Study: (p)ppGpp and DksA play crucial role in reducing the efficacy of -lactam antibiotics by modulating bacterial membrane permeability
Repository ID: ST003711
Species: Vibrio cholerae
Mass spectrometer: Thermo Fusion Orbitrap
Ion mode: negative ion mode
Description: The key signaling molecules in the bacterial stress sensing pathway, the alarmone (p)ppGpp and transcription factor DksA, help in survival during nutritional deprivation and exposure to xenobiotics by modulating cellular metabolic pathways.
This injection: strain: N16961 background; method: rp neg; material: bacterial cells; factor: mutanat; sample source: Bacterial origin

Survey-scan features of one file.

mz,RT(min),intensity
328.982,1.11,6.5e3
196.885,1.11,4.2e3
228.905,1.11,4.2e3
152.925,1.11,4.2e3
177.957,1.11,4.1e3
306.050,1.14,2.0e4
242.078,1.14,1.8e4
348.859,1.14,1.8e4
291.084,1.14,1.5e4
288.084,1.14,1.2e4
439.097,1.14,8.8e3
145.942,1.14,8.6e3
162.893,1.14,8.1e3
165.023,1.14,6.8e3
144.943,1.14,6.2e3
306.058,1.14,6.2e3
91.012,1.14,5.9e3
576.816,1.14,5.7e3
309.880,1.14,5.2e3
297.827,1.14,4.9e3
302.899,1.14,4.8e3
149.024,1.14,4.1e3
277.985,1.14,3.5e3
187.072,1.17,3.0e4
227.894,1.17,2.5e4
135.902,1.17,2.4e4
188.016,1.17,1.3e4
347.053,1.17,1.2e4
297.973,1.17,1.2e4
444.973,1.17,1.2e4
295.974,1.17,1.1e4
245.078,1.17,1.1e4
347.040,1.17,1.0e4
303.006,1.17,9.2e3
280.000,1.17,9.0e3
275.988,1.17,8.6e3
311.050,1.17,8.4e3
213.038,1.17,8.4e3
294.083,1.17,8.3e3
445.981,1.17,7.0e3
409.052,1.17,6.5e3
363.961,1.17,6.5e3
404.015,1.17,6.4e3
371.092,1.17,6.3e3
444.033,1.17,5.8e3
179.981,1.17,5.2e3
101.934,1.17,3.9e3
258.951,1.20,3.7e4
186.019,1.20,3.1e4
196.048,1.20,2.7e4
151.039,1.20,2.2e4
340.970,1.20,1.8e4
208.001,1.20,1.5e4
179.007,1.20,1.5e4
149.045,1.20,1.4e4
212.945,1.20,1.4e4
294.965,1.20,1.4e4
235.020,1.20,1.3e4
297.954,1.20,1.2e4
99.926,1.20,1.2e4
256.950,1.20,1.0e4
189.052,1.20,9.7e3
185.057,1.20,8.8e3
146.997,1.20,7.8e3
249.967,1.20,6.4e3
512.960,1.20,5.6e3
161.045,1.23,3.4e4
112.017,1.23,1.8e4
90.993,1.23,1.3e4
260.946,1.23,1.2e4
146.961,1.23,8.3e3
365.989,1.23,7.5e3
137.899,1.23,7.3e3
320.864,1.23,7.1e3
284.063,1.23,6.1e3
159.894,1.23,4.0e3
332.071,1.23,3.8e3
190.888,1.23,3.1e3
213.889,1.26,3.3e4
146.983,1.26,2.7e4
215.886,1.26,2.7e4
204.993,1.26,2.5e4
218.982,1.26,2.3e4
283.929,1.26,1.8e4
188.949,1.26,1.7e4
190.950,1.26,1.4e4
189.957,1.26,1.3e4
171.947,1.26,1.1e4
301.935,1.26,9.9e3
554.833,1.26,9.3e3
259.041,1.26,8.2e3
482.031,1.26,7.1e3
283.055,1.26,6.9e3
251.948,1.26,4.9e3
259.019,1.26,4.9e3
511.793,1.26,3.9e3
189.932,1.29,1.4e4
223.918,1.29,1.3e4
176.998,1.29,1.1e4
431.034,1.29,6.8e3
